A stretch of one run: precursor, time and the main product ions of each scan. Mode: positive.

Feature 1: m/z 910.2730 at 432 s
223.0684  8
267.0016  24
281.0507  44
282.0506  22
283.0482  14
341.0172  51
342.0199  26
343.0165  24
355.0696  100
356.0706  58
357.0653  43
358.0671  14
371.0952  7
372.1060  8
429.0936  23
430.0874  13
431.0795  8
575.3633  8

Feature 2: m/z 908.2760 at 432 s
207.0339  6
223.0635  6
267.0000  17
268.0043  4
281.0503  38
282.0487  8
283.0521  4
341.0172  27
342.0168  6
343.0161  9
355.0691  100
356.0691  28
357.0697  14
371.1004  9
429.0883  20
430.0919  6
431.0834  6
445.1236  4

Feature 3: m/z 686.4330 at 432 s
136.0623  43
175.0592  10
251.1796  7
253.1202  6
263.0539  7
278.0735  7
283.2396  8
293.2231  29
309.0914  13
310.1129  78
311.1155  23
319.1952  6
333.1105  7
349.2372  10
377.3174  100
378.3260  53
531.2245  8
669.4323  7

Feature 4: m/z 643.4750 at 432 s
84.0867  1
126.0853  2
153.0945  1
233.0709  2
237.0723  1
248.0860  4
249.0980  2
266.1006  1
324.2812  1
372.2240  1
377.3218  1
379.3405  1
380.3299  1
451.3608  1
574.1178  2
606.1453  4
606.1747  3
643.4760  100

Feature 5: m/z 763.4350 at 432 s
223.0774  27
281.0492  68
282.0539  59
283.0479  100
284.0514  30
310.0861  21
343.0196  47
344.0119  24
355.0748  24
356.0757  21
357.0643  50
376.3198  32
377.3245  87
378.3305  20
417.0390  24
431.0824  40
722.4483  43
733.4075  26

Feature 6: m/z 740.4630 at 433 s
145.1009  5
251.0874  8
328.9789  5
364.1375  100
364.1782  5
365.1348  14
366.1483  18
377.3232  33
378.3138  8
474.3749  5
475.3859  7
500.4008  7
599.5118  6
601.5237  38
602.5176  5
699.4365  7
701.4284  5
740.4552  42

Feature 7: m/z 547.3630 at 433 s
253.1911  17
254.1960  31
272.2612  25
276.2661  55
277.2754  27
326.1299  31
351.1596  18
377.3237  33
378.3209  75
379.2840  34
404.2742  27
420.2217  36
421.2317  32
422.2426  59
423.2509  37
424.2495  19
464.2876  20
547.3585  100

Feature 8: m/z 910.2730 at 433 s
207.0370  6
223.0630  5
266.9972  22
267.9966  6
269.0038  10
281.0516  41
282.0530  13
283.0502  17
341.0164  37
342.0196  23
355.0699  100
356.0704  60
357.0693  31
357.0860  6
371.0986  7
429.0894  20
430.0926  9
431.0917  11

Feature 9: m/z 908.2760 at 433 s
207.0319  4
223.0486  5
223.0696  9
267.0009  31
268.9977  5
281.0518  42
282.0521  16
341.0188  38
342.0192  14
343.0179  7
355.0700  100
356.0702  40
357.0695  14
371.0992  5
429.0880  23
430.0877  13
431.0817  5
503.1000  5

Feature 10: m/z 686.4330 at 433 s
135.1153  9
136.0592  28
136.0717  24
175.0672  13
238.1584  9
239.0584  9
251.1859  33
253.1983  16
293.2317  28
297.2604  12
310.1114  56
342.0185  9
377.3029  20
377.3224  100
378.3142  27
378.3306  26
601.4082  10
668.4520  9

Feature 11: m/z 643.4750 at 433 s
83.0861  6
117.0671  12
132.9569  10
226.0452  8
233.0682  6
248.0965  32
309.2509  6
378.1209  6
378.3297  9
379.3406  21
400.2130  6
534.0505  8
574.1378  15
601.2819  8
602.5074  6
603.4323  7
606.1667  16
643.4676  100

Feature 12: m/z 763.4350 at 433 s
221.0885  19
277.0683  14
281.0526  25
282.0426  15
283.0478  53
284.0498  23
343.0151  26
377.3172  26
390.1309  17
417.0404  17
608.3664  100
679.4219  19
722.4347  77
722.4587  33
723.4410  64
724.4489  27
747.4800  21
761.6085  19

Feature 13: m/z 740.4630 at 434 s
195.1229  20
235.0513  18
239.0896  29
251.0896  20
253.1952  18
277.0734  34
285.1075  15
322.1290  30
333.1377  20
364.1349  88
365.1382  14
366.1544  71
377.3155  100
458.1671  20
599.5021  15
601.5176  47
696.4657  16
721.4529  18

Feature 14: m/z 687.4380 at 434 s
74.0435  7
136.0650  26
169.0978  13
177.1201  11
223.1391  12
237.1638  9
293.2227  11
293.2342  8
308.2197  12
310.1136  47
333.2777  9
377.3176  100
378.3238  30
379.3280  19
402.9696  9
503.3080  7
646.3624  8
685.4968  10

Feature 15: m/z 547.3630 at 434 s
93.0662  17
185.1328  19
249.1172  18
251.1248  20
252.1793  25
253.1900  17
264.1454  25
272.2559  30
276.2666  55
277.2510  36
377.3200  42
378.3210  59
404.2606  36
420.2172  25
421.2486  24
422.2389  62
423.2546  100
530.4999  36

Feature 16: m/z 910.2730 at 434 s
73.0456  8
207.0347  7
223.0620  12
224.0594  10
266.9911  15
267.0045  13
269.0004  9
281.0518  36
282.0555  10
341.0197  36
342.0218  14
343.0139  11
355.0691  100
356.0725  44
357.0695  48
358.0665  9
429.0954  10
430.0934  10

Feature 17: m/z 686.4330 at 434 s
125.1333  6
136.0498  6
136.0601  30
155.0902  7
183.1214  7
251.1752  9
252.1756  9
283.2566  13
293.2276  7
310.1163  63
339.2845  6
349.2514  13
377.3199  100
378.3185  23
433.3034  6
566.4277  6
669.6218  10
686.4327  21

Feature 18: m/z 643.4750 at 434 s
109.1058  19
213.1645  19
226.0494  100
227.0510  17
235.1120  24
248.0841  31
248.0974  32
266.0920  22
334.2357  20
353.1877  23
377.3177  49
379.3419  22
465.3533  17
602.3604  19
602.3845  23
603.3557  17
641.5129  22
643.4733  81

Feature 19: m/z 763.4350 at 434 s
281.0475  5
283.0546  5
343.0165  2
357.0749  2
377.3181  3
608.3700  52
609.3712  27
610.3711  2
610.3953  3
704.4323  6
705.4417  3
722.4396  100
723.4431  57
723.5040  3
724.4447  11
724.4762  2
725.4539  3
725.6404  2

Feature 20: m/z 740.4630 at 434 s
154.0817  11
158.1078  9
239.0876  24
251.1772  10
261.0669  12
285.0834  13
355.2028  11
364.1336  26
365.1311  13
366.1508  100
377.3204  53
378.3182  9
599.5053  10
601.5096  12
601.5339  27
722.4278  9
738.6168  9
740.4531  22

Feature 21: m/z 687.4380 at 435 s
136.0587  15
137.0600  10
175.0598  13
177.0476  11
251.1743  26
252.1803  10
253.1803  12
293.2291  18
305.2452  10
310.1228  19
312.1057  10
349.2376  12
350.2442  17
377.3200  100
378.3254  33
406.2619  12
685.5098  10
687.4385  29

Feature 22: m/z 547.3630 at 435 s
189.1656  29
193.1341  19
251.1482  23
253.1977  34
259.2331  26
272.2590  28
276.2705  100
374.2103  20
377.3137  27
378.3155  21
379.2931  28
422.2390  33
423.2582  81
424.2557  19
464.2875  18
530.4935  18
545.3674  27
545.4088  22

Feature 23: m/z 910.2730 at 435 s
73.0454  11
266.9898  10
267.0076  15
268.0013  16
281.0492  35
283.0486  12
341.0173  36
342.0148  21
343.0228  11
355.0688  100
356.0617  32
356.0786  26
357.0643  36
358.0689  10
371.1011  6
373.1000  6
429.0848  10
430.0789  6

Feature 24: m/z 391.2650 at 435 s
171.0800  10
173.0954  34
211.1111  8
223.1463  6
225.1279  5
227.1456  6
237.1272  7
249.1607  6
251.1438  26
251.1775  10
265.1484  15
265.1599  31
266.1647  100
267.1707  52
268.1779  15
269.1873  6
321.2252  5
377.3220  7

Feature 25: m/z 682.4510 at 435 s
306.1317  18
376.3139  49
377.3181  22
453.3172  36
454.3227  29
493.3468  32
511.3373  32
511.3728  20
551.3480  22
604.3804  32
606.3909  51
607.3990  16
624.4013  90
625.4049  47
646.4260  18
664.4355  100
665.4442  57
682.4417  90

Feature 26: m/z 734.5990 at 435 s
253.2380  1
276.2691  3
328.1156  2
377.3160  4
378.3219  2
454.3488  2
472.3606  10
473.3615  2
480.3693  2
498.3790  6
499.3667  3
572.5046  1
591.3431  3
646.4586  1
692.4158  1
704.4235  10
705.4299  5
734.5904  100

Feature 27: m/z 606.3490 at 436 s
69.0725  4
125.1332  4
183.1185  7
230.0434  48
231.0493  7
251.1782  12
252.1880  6
253.1982  10
262.2477  3
293.2257  17
294.2416  4
307.2395  3
377.3203  100
378.3231  25
379.3195  3
567.3433  24
568.3535  7
568.3744  4

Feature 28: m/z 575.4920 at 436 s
67.0556  35
69.0728  53
79.0555  30
95.0849  77
193.1904  28
208.0842  29
244.2127  25
245.2276  24
256.1248  30
263.2334  97
313.2764  49
319.1914  30
319.2468  27
320.2617  25
347.2373  30
355.0657  45
458.2968  25
471.3625  100

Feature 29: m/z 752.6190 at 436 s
184.0708  8
245.2217  5
251.1812  5
253.1888  4
262.2510  100
263.2559  22
280.2555  9
334.1232  16
376.1352  14
377.3180  18
378.3214  6
572.5402  45
573.5406  37
574.5520  20
575.5566  8
590.5438  13
590.5612  7
752.6232  17

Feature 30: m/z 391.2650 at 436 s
173.0993  36
191.1741  12
207.1130  14
211.1467  19
213.1615  19
223.1404  16
241.1614  22
249.1624  12
251.1432  13
251.1685  15
251.1838  19
265.1559  37
266.1694  100
267.1714  62
268.1807  69
269.1912  24
352.3563  16
375.3016  12

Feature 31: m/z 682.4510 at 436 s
135.0460  22
376.3119  34
377.3159  38
453.3215  24
454.3232  32
493.3452  16
511.3519  27
551.3387  15
604.3780  17
606.3858  37
607.4086  15
622.3893  16
624.4029  100
625.4108  39
638.4241  16
664.4360  87
665.4398  41
682.4445  70

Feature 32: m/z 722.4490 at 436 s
199.1472  4
283.2641  16
294.2285  4
346.1272  10
377.3205  12
378.3205  5
562.5335  5
591.3497  4
608.3699  100
609.3723  43
610.3660  5
610.3900  4
679.4321  5
690.4075  4
691.4724  4
703.5328  4
704.4434  10
722.4426  85

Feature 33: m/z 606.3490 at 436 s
125.1334  2
157.1028  4
183.1144  6
192.0657  8
213.1650  4
230.0431  31
231.0466  5
251.1796  8
253.1928  5
283.2433  3
293.2247  16
297.2515  2
307.2408  6
377.3217  100
378.3252  23
379.3310  3
567.3458  20
568.3705  20

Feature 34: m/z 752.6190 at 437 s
184.0747  22
262.2524  100
263.2589  36
293.2259  10
328.3166  15
334.1263  49
335.1328  14
376.1312  36
377.3026  9
377.3235  57
378.3241  15
572.5400  94
573.5505  23
574.5528  31
575.5574  11
590.5497  13
591.5557  9
752.6293  37

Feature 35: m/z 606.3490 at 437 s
171.1183  4
183.1189  2
192.0631  5
197.1356  2
230.0425  14
251.1803  13
252.1833  2
253.1843  3
279.2183  3
283.2400  5
293.2246  9
294.2342  4
307.2360  2
377.3186  100
378.3201  18
567.3483  10
568.3748  36

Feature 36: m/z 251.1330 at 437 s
143.0833  11
155.0840  22
157.1030  46
158.1052  18
159.1148  20
171.1197  24
173.1382  25
181.0979  10
183.1198  41
185.1242  15
191.0028  11
195.1181  100
196.1186  18
197.1309  22
209.1348  24
211.1487  11
237.1659  50
238.1689  15

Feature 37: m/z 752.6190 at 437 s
245.2215  9
251.1756  13
262.2530  100
263.2537  27
328.3194  9
334.1147  26
334.1291  34
335.1260  12
357.0743  16
368.3024  9
376.1391  35
377.3260  49
378.3209  32
572.5435  79
573.5355  20
574.5555  28
590.5472  15
752.6168  28

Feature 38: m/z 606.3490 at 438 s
125.1315  4
192.0645  7
213.1638  3
230.0428  14
251.1777  7
251.1891  3
252.1891  3
253.1848  2
253.2021  3
254.1949  2
293.2179  7
293.2337  3
307.2473  4
377.3212  100
378.3212  11
567.3370  12
568.3629  34
568.3904  22

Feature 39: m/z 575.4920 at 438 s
81.0692  53
95.0818  23
123.1163  25
149.1294  26
161.1362  29
189.1579  24
245.2301  42
263.2286  25
264.2411  38
279.2402  23
313.2744  100
361.3856  33
377.3278  25
407.3303  93
408.2281  28
408.3351  21
474.2805  39
548.3829  31

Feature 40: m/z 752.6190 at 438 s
157.1031  10
184.0675  14
207.0619  20
249.0704  10
251.1796  11
262.2516  69
263.2540  18
293.2262  12
334.1264  96
335.1291  29
376.1361  30
376.1485  12
377.1419  9
377.3203  100
378.3206  25
561.5413  9
572.5364  56
573.5471  12

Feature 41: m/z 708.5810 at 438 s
207.0631  3
236.1517  1
251.1734  1
293.2234  3
307.2434  1
320.2620  1
334.1237  22
335.1276  2
377.3220  12
378.3209  2
446.3400  5
461.3669  1
474.3762  3
481.3676  1
498.3845  2
499.3754  1
583.3763  1
708.5773  100

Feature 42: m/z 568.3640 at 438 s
125.1323  7
177.1144  6
183.1175  9
192.0630  24
193.0626  6
197.1358  4
251.1798  31
252.1786  5
253.1925  10
269.2283  5
278.2562  4
293.2252  13
293.2419  4
307.2287  3
377.3213  100
378.3126  23
378.3292  24
568.3708  46

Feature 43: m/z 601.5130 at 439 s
80.0669  2
121.1018  2
264.2640  5
265.2563  7
282.2799  21
300.2907  10
301.2960  2
319.2679  3
342.2961  2
383.3570  2
546.5120  3
562.5365  8
564.5355  10
565.5350  9
582.5465  36
583.5490  25
584.5410  5
601.5164  100

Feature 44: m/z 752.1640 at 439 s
207.0629  13
249.0742  16
251.1832  6
253.1895  6
262.2521  25
293.2209  6
334.1269  100
335.1188  5
335.1342  11
376.1339  37
376.1523  11
377.1439  6
377.3188  76
378.3241  15
572.5427  21
573.5321  11
574.5521  8
590.5424  7

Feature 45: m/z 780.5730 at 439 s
86.0965  7
125.0008  4
184.0733  100
185.0757  6
695.5206  57
696.5276  24
708.5524  8

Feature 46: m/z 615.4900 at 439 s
147.1195  1
163.1494  2
227.1892  1
240.0626  6
241.0689  1
242.1851  2
292.1798  1
325.2772  1
335.2257  2
335.2490  1
337.2808  1
375.2388  1
391.2792  1
485.3863  1
513.3943  1
524.4520  1
597.4797  2
615.4962  100

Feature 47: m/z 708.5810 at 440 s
207.0638  3
251.1689  3
334.1283  28
335.1290  5
377.3181  19
378.3158  3
378.3366  2
446.3467  2
470.3513  2
474.3629  2
474.3841  2
474.4008  2
475.3719  2
608.3718  2
667.4056  2
669.4626  2
670.4357  2
708.5757  100

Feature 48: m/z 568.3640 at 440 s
128.1093  5
133.0852  5
177.1051  7
192.0640  24
251.1759  8
252.0304  5
253.2042  6
272.2526  5
281.2264  4
293.2279  7
298.2689  4
371.2327  6
377.3206  100
377.4633  6
378.3133  8
378.3308  12
379.3179  7
549.5120  7

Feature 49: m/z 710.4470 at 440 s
207.0628  20
209.0861  8
233.0438  8
251.1762  13
254.2048  7
259.2229  5
293.2181  6
334.1253  100
335.1259  9
335.1423  8
336.1398  54
337.1454  8
377.3199  81
378.3232  31
447.3356  5
474.1960  5
475.3708  7
585.3765  5

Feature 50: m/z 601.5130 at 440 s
95.0866  4
264.2676  8
265.2511  4
265.2713  6
282.2760  26
282.2888  9
297.2759  3
300.2900  11
377.3341  3
518.3730  5
546.5187  3
562.5385  3
564.5362  16
565.5414  11
582.5447  72
583.5494  40
584.5604  3
601.5203  100

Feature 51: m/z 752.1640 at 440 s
125.1334  9
184.0763  12
197.1280  7
207.0604  15
249.0742  6
251.1633  6
251.1804  7
262.2511  18
293.2127  6
293.2285  12
334.1269  75
335.1245  18
376.1153  7
376.1372  38
377.3207  100
378.1526  17
378.3262  22
572.5428  10

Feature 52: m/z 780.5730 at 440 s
86.0967  6
125.0016  6
184.0734  100
185.0780  5
502.3505  3
695.5225  94
696.5272  39
708.5541  9
709.5691  5
723.5795  2

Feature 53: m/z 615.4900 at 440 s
123.1151  2
201.1657  2
207.1348  2
240.0460  2
240.0599  4
240.0709  3
251.1747  2
335.2637  2
377.3131  4
378.3336  2
435.3450  2
505.4236  2
517.3969  2
527.4118  2
541.4833  2
545.4331  2
597.4817  5
615.4955  100

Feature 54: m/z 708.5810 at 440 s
155.1076  2
207.0629  6
251.1800  7
252.1852  2
282.2735  2
293.2292  6
334.1251  30
335.1367  4
377.3197  24
452.3325  3
470.3305  3
474.3795  9
498.3811  2
517.2394  2
530.5278  3
608.3733  4
669.4036  2
708.5753  100

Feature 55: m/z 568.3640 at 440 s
125.1312  3
133.0872  4
191.0705  5
192.0636  25
197.1229  3
251.1784  9
253.1876  4
253.1976  11
293.2207  11
293.2349  4
307.2479  5
371.2266  5
377.3218  100
378.3210  37
379.3146  3
379.3328  3
515.3158  4
568.3721  19

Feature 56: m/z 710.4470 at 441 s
207.0591  18
208.0672  7
209.0723  17
251.1712  9
253.1973  12
292.0816  8
293.2266  19
297.2633  9
334.1250  100
335.1137  7
336.1373  72
336.1955  6
337.1369  12
377.3169  97
378.3193  15
609.4057  5
669.4274  5
708.5886  6

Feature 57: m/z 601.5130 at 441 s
263.2340  3
264.2592  3
264.2725  7
265.2484  4
265.2671  6
282.2809  34
283.2815  8
300.2876  5
342.3062  3
547.5196  4
563.3643  7
564.5365  11
565.5410  11
582.5468  85
582.6027  3
583.5540  37
584.5535  11
601.5189  100

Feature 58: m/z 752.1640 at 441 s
207.0621  34
249.0676  12
251.0908  18
253.1936  19
262.2525  13
277.0702  14
334.1247  100
335.1185  7
335.1368  21
376.1374  55
377.1418  9
377.3214  94
378.1474  11
378.3117  17
378.3311  20
572.5391  7
709.4363  9
710.4341  7

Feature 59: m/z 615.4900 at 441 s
105.0637  2
133.0804  2
176.1524  4
240.0756  3
247.2058  2
251.1810  4
281.2437  2
325.2820  2
333.2900  3
335.2247  3
335.2588  2
377.3182  4
411.3264  3
523.4531  3
551.4533  2
559.4720  2
577.3994  4
615.4952  100

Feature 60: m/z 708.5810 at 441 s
83.0859  6
191.1801  5
197.1302  4
207.0627  26
233.0560  6
251.1802  4
252.1845  4
293.2311  4
307.2439  4
334.1230  81
335.1253  9
377.3208  76
378.3198  10
470.3215  5
474.3739  7
528.4847  5
608.3611  5
708.5773  100

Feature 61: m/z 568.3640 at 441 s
133.0847  2
192.0625  17
199.1471  2
251.1823  16
252.1870  3
253.1973  10
283.2361  3
293.2242  13
294.2287  5
307.2476  4
368.0797  2
377.3181  100
378.3186  28
379.3151  3
379.3359  5

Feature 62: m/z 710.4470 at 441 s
207.0635  22
208.0643  5
209.0778  16
251.1747  9
252.1852  6
253.1951  12
293.2272  9
298.2534  5
307.2397  6
334.1207  70
334.1359  44
335.1297  20
336.1412  81
337.1447  12
377.3188  100
378.3228  36
584.3772  8
708.5986  6

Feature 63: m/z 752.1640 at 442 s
69.0653  7
199.1443  4
207.0610  14
249.0653  6
249.0786  4
251.0928  10
251.1790  11
254.2014  5
262.2467  5
277.0683  12
334.1271  100
335.1299  17
336.1295  9
376.1361  41
377.3188  79
378.1516  45
378.3229  29
379.1561  6

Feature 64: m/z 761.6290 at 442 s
236.1490  11
281.0503  6
283.0510  5
341.0187  3
480.3692  32
481.3722  8
498.3775  100
499.3840  27
500.3852  6

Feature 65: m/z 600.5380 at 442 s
162.0767  5
222.0980  4
252.2720  3
264.2697  15
265.2522  3
265.2728  4
282.2784  54
283.2743  4
283.2883  6
300.2894  18
301.3019  3
546.5210  8
546.5486  3
564.5337  20
565.5271  5
582.5470  100
583.5483  51
584.5482  7

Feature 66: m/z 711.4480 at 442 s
197.1320  5
207.0593  24
208.0637  7
209.0795  20
251.1827  11
253.1920  19
265.1933  5
293.2223  17
294.2348  8
334.1221  100
334.1377  35
335.1259  23
336.1404  71
337.1393  7
377.3183  98
378.3226  39
379.3284  9
585.3790  6

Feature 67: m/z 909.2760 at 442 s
73.0470  6
223.0640  9
266.9978  24
267.9946  11
281.0504  48
282.0533  9
341.0171  48
342.0185  14
343.0086  7
355.0686  100
356.0697  50
357.0668  26
371.0969  12
372.0955  5
415.0321  6
429.0858  24
430.0846  7
907.6945  13

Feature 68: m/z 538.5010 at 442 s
89.0616  3
133.0801  4
177.1157  5
195.1206  3
241.1114  3
262.2491  3
272.2556  5
284.2911  20
285.3001  4
327.2041  3
429.2573  7
485.3156  100
485.3495  10
486.3180  5
497.3043  4
520.4845  2
520.5120  7
521.5206  5

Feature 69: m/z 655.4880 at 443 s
89.0588  1
149.0450  1
209.1341  1
265.2579  1
281.0974  4
281.1228  1
303.2222  1
335.2619  1
337.2764  1
375.2450  3
375.2699  1
377.2762  1
377.3239  7
378.3294  1
415.2483  1
617.3736  1
653.4695  1
655.4913  100

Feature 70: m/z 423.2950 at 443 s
99.0516  48
113.0590  78
150.1365  78
177.0865  49
240.1862  49
253.1300  50
253.1563  47
267.1852  60
269.2273  57
298.1997  55
299.1981  77
300.1941  48
309.2583  60
391.2932  46
391.3181  62
392.3060  100
405.3213  89
406.3145  78

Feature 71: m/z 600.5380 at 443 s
264.2605  4
264.2743  9
265.2498  8
282.2783  42
283.2839  12
300.2915  18
301.2990  3
377.3116  4
378.3205  7
546.5238  7
563.3749  4
564.5350  29
564.5593  7
565.5375  13
582.5460  100
583.5502  51
584.5508  8
589.7288  3

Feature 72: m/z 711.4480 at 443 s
69.0720  8
125.1363  7
161.1337  6
207.0637  21
251.1804  22
252.1880  5
253.1973  6
293.2291  17
294.2279  8
297.2548  5
334.1282  79
335.1289  42
336.1295  6
336.1430  17
377.3190  100
378.3213  60
379.3333  6
531.4940  8

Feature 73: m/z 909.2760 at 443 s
207.0336  6
223.0546  7
266.9999  24
267.9946  9
268.9898  12
281.0494  47
282.0528  12
283.0490  8
341.0165  53
343.0217  10
355.0702  100
356.0674  39
357.0656  22
371.1023  14
429.0936  24
430.0780  6
430.0954  8
907.6907  17

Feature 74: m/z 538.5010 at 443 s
177.1143  4
219.1089  6
266.2794  20
273.2578  8
278.1924  6
284.2956  12
321.0956  8
327.2052  6
429.2510  6
483.3094  13
485.3186  100
486.3310  10
497.3042  5
498.3547  4
500.3959  5
520.5035  13
520.5251  7
521.5176  4

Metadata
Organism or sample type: Lecanicillium psalliotae
MS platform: Xevo TQ MS
Study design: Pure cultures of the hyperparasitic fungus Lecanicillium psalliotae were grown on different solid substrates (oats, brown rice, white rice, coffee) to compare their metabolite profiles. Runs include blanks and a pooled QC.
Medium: brown rice
Strain: H35
Data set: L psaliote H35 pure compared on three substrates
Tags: Hyperparasite fungi
Accession: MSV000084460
